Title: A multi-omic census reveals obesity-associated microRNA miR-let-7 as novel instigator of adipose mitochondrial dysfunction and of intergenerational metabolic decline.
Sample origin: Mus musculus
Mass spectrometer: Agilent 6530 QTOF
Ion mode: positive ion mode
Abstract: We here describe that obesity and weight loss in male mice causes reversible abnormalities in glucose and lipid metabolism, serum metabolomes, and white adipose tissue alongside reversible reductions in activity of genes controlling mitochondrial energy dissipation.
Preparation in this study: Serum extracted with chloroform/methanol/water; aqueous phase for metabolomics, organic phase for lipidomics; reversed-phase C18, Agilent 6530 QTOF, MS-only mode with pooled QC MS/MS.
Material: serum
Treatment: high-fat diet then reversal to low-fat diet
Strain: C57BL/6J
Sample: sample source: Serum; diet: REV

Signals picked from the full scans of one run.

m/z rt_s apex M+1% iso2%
147.076 112 3.1e3 - -
316.137 112 3.0e3 - -
169.058 112 2.4e3 - -
102.016 112 2.3e3 - -
179.990 112 8.0e2 - -
198.092 112 6.9e2 - -
154.048 112 3.4e3 - -
125.985 112 1.8e3 - -
129.065 112 1.4e3 - -
130.007 112 1.4e3 - -
103.040 112 1.4e3 - -
348.137 112 1.2e3 - -
361.138 113 3.4e3 - -
90.055 113 2.4e3 - -
186.081 113 9.4e2 - -
221.020 113 8.1e2 - -
128.068 113 8.1e2 - -
251.076 114 1.5e3 - -
208.064 114 1.0e3 - -
396.108 114 1.1e3 - -
243.026 114 8.9e2 - -
124.991 114 8.3e2 - -
307.084 114 8.0e2 - -
289.030 114 7.0e2 - -
357.999 114 6.9e2 - -
113.964 114 2.8e3 - -
134.026 114 1.3e3 - -
277.020 114 1.1e3 - -
352.089 114 8.6e2 - -
272.094 114 8.2e2 - -
45.034 114 8.2e2 - -
182.029 115 2.3e3 - -
61.038 115 1.7e3 - -
69.034 115 1.6e3 - -
335.117 115 1.3e3 - -
282.029 115 9.9e2 - -
85.028 115 9.8e2 - -
174.958 115 9.7e2 - -
64.081 115 7.8e2 - -
183.984 115 7.7e2 - -
145.049 115 4.1e3 - -
185.041 115 2.9e3 - -
189.009 115 2.5e3 - -
366.062 115 1.9e3 - -
359.088 115 1.8e3 - -
263.023 115 1.8e3 - -
231.073 115 1.6e3 - -
164.992 115 1.4e3 - -
147.022 115 1.1e3 - -
367.070 115 7.9e2 - -
275.048 115 2.8e3 - -
285.004 115 1.6e3 - -
204.981 115 1.5e3 - -
115.025 115 1.3e3 - -
293.054 115 1.3e3 - -
142.954 115 1.1e3 - -
411.032 115 1.0e3 - -
184.987 115 9.3e2 - -
395.065 115 8.0e2 - -
218.994 115 7.9e2 - -
258.014 115 7.3e2 - -
92.517 115 7.0e2 - -
200.086 116 1.3e3 - -
105.012 116 1.2e3 - -
217.988 116 1.1e3 - -
178.123 116 1.0e3 - -
124.031 116 9.0e2 - -
165.051 116 8.6e2 - -
163.059 116 8.2e2 - -
61.008 116 3.1e3 - -
147.025 116 1.1e3 - -
187.044 116 9.7e2 - -
309.075 116 7.6e2 - -
131.929 116 1.5e3 - -
191.050 116 1.2e3 - -
188.052 116 1.1e3 - -
221.023 116 1.0e3 - -
128.067 116 7.5e2 - -
175.121 116 7.5e2 - -
175.018 117 2.0e3 - -
147.110 117 1.2e3 - -
139.963 117 7.6e2 - -
364.155 117 1.2e3 - -
158.081 117 9.2e2 - -
290.083 118 2.3e3 - -
391.200 118 1.0e3 - -
154.083 118 4.2e3 - -
232.027 118 2.0e3 - -
317.118 118 1.6e3 - -
342.168 118 7.7e2 - -
492.174 118 6.9e2 - -
418.251 118 1.8e3 - -
440.230 118 1.3e3 - -
301.143 118 1.2e3 - -
363.120 118 1.2e3 - -
87.175 118 1.1e3 - -
454.215 118 7.6e2 - -
329.140 118 7.6e2 - -
415.092 118 7.1e2 - -
203.052 119 3.7e3 - -
